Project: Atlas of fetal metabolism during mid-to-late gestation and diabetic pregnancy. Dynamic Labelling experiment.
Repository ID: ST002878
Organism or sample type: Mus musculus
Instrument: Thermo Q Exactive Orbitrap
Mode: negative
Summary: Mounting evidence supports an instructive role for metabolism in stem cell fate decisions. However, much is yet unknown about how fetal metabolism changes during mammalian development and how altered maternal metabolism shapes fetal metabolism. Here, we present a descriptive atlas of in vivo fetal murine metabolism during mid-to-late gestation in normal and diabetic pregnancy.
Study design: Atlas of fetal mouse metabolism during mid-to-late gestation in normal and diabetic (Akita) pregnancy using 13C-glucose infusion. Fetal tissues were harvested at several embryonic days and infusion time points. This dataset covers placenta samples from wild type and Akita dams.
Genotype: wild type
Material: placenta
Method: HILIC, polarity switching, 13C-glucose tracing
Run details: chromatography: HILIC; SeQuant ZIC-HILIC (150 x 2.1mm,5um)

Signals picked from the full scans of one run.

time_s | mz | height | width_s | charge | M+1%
612 | 140.977 | 4.6e4 | 45 | - | -
612 | 350.859 | 4.5e4 | 44 | - | -
612 | 162.959 | 4.3e4 | 24 | - | -
612 | 110.969 | 4.0e4 | 14 | - | -
612 | 192.910 | 3.4e4 | 48 | - | -
612 | 204.912 | 3.3e4 | 41 | - | -
612 | 320.894 | 3.3e4 | 24 | - | -
612 | 134.972 | 2.8e4 | 35 | - | -
612 | 196.902 | 2.4e4 | 45 | - | -
612 | 99.924 | 2.1e4 | 48 | - | -
612 | 358.878 | 1.8e4 | 17 | - | -
612 | 244.905 | 1.8e4 | 17 | - | -
612 | 216.933 | 1.7e4 | 14 | - | -
612 | 176.894 | 1.7e4 | 24 | - | -
612 | 264.908 | 1.7e4 | 21 | - | -
612 | 335.901 | 1.7e4 | 31 | - | -
612 | 138.940 | 1.6e4 | 28 | - | -
612 | 389.984 | 1.5e4 | 21 | - | -
612 | 275.935 | 1.2e4 | 14 | - | -
615 | 366.926 | 1.4e5 | 24 | 1 | 15
615 | 205.034 | 7.0e4 | 17 | - | -
615 | 336.897 | 6.1e4 | 45 | - | -
615 | 665.066 | 3.8e4 | 17 | - | -
615 | 192.960 | 3.6e4 | 17 | - | -
615 | 365.929 | 3.3e4 | 17 | - | -
615 | 150.961 | 2.3e4 | 14 | - | -
615 | 314.887 | 2.2e4 | 35 | - | -
615 | 89.990 | 2.0e4 | 14 | - | -
615 | 137.990 | 1.7e4 | 17 | - | -
615 | 199.953 | 1.6e4 | 21 | - | -
619 | 158.933 | 1.6e5 | 24 | - | -
619 | 287.953 | 1.6e5 | 24 | - | -
619 | 270.938 | 1.3e5 | 20 | - | -
619 | 216.917 | 1.2e5 | 14 | - | -
619 | 204.998 | 8.4e4 | 34 | - | -
619 | 138.986 | 6.8e4 | 24 | - | -
619 | 282.952 | 6.7e4 | 14 | - | -
619 | 289.948 | 6.6e4 | 17 | - | -
619 | 238.900 | 6.6e4 | 14 | - | -
619 | 989.318 | 6.5e4 | 21 | 1 | 34
619 | 260.872 | 6.4e4 | 10 | - | -
619 | 209.975 | 6.3e4 | 28 | - | -
619 | 238.890 | 6.3e4 | 17 | - | -
619 | 224.905 | 5.7e4 | 14 | - | -
619 | 348.915 | 5.3e4 | 17 | - | -
619 | 610.055 | 4.3e4 | 14 | - | -
619 | 356.989 | 4.2e4 | 17 | - | -
619 | 228.920 | 3.8e4 | 17 | - | -
619 | 236.910 | 3.8e4 | 20 | - | -
619 | 290.946 | 3.7e4 | 21 | - | -
619 | 269.942 | 3.3e4 | 17 | - | -
619 | 286.003 | 3.3e4 | 17 | - | -
619 | 260.882 | 2.9e4 | 24 | - | -
619 | 444.902 | 2.3e4 | 17 | - | -
619 | 114.983 | 2.1e4 | 17 | - | -
622 | 169.984 | 1.7e5 | 17 | - | -
622 | 194.936 | 1.6e5 | 20 | - | -
622 | 308.047 | 1.1e5 | 24 | - | -
622 | 330.891 | 9.4e4 | 20 | - | -
622 | 348.901 | 8.1e4 | 24 | - | -
622 | 270.925 | 8.1e4 | 24 | - | -
622 | 98.963 | 7.7e4 | 20 | - | -
622 | 218.943 | 7.2e4 | 20 | - | -
622 | 97.958 | 6.4e4 | 20 | - | -
622 | 134.915 | 4.6e4 | 20 | - | -
622 | 254.903 | 4.4e4 | 13 | - | -
622 | 175.936 | 3.6e4 | 20 | - | -
622 | 116.982 | 3.5e4 | 34 | - | -
622 | 463.965 | 3.4e4 | 14 | - | -
622 | 236.892 | 3.2e4 | 13 | - | -
622 | 296.921 | 2.7e4 | 17 | - | -
622 | 546.074 | 2.6e4 | 14 | - | -
622 | 120.936 | 2.5e4 | 17 | - | -
622 | 166.017 | 1.3e4 | 41 | - | -
625 | 244.951 | 1.8e5 | 17 | - | -
625 | 322.929 | 1.6e5 | 17 | - | -
625 | 156.935 | 1.4e5 | 13 | - | -
625 | 351.056 | 1.3e5 | 20 | - | -
625 | 258.991 | 1.3e5 | 34 | - | -
625 | 138.969 | 9.1e4 | 24 | - | -
625 | 148.963 | 8.1e4 | 17 | - | -
625 | 293.533 | 6.1e4 | 17 | - | -
625 | 247.962 | 5.8e4 | 17 | - | -
625 | 775.059 | 5.8e4 | 20 | - | -
625 | 356.386 | 5.2e4 | 13 | - | -
625 | 325.939 | 3.7e4 | 13 | - | -
625 | 152.070 | 1.6e4 | 67 | - | -
625 | 215.066 | 1.5e4 | 144 | - | -
629 | 753.076 | 1.9e5 | 20 | 1 | 28
629 | 272.088 | 1.9e5 | 17 | - | -
629 | 304.060 | 1.4e5 | 13 | - | -
629 | 649.098 | 1.3e5 | 20 | 1 | 25
629 | 829.061 | 1.2e5 | 17 | - | -
629 | 338.047 | 1.1e5 | 13 | - | -
629 | 78.791 | 1.0e5 | 13 | - | -
629 | 70.348 | 7.7e4 | 17 | - | -
629 | 822.230 | 7.2e4 | 17 | 1 | 39
629 | 253.913 | 6.9e4 | 20 | - | -
629 | 291.083 | 6.3e4 | 17 | - | -
629 | 152.787 | 5.5e4 | 13 | - | -
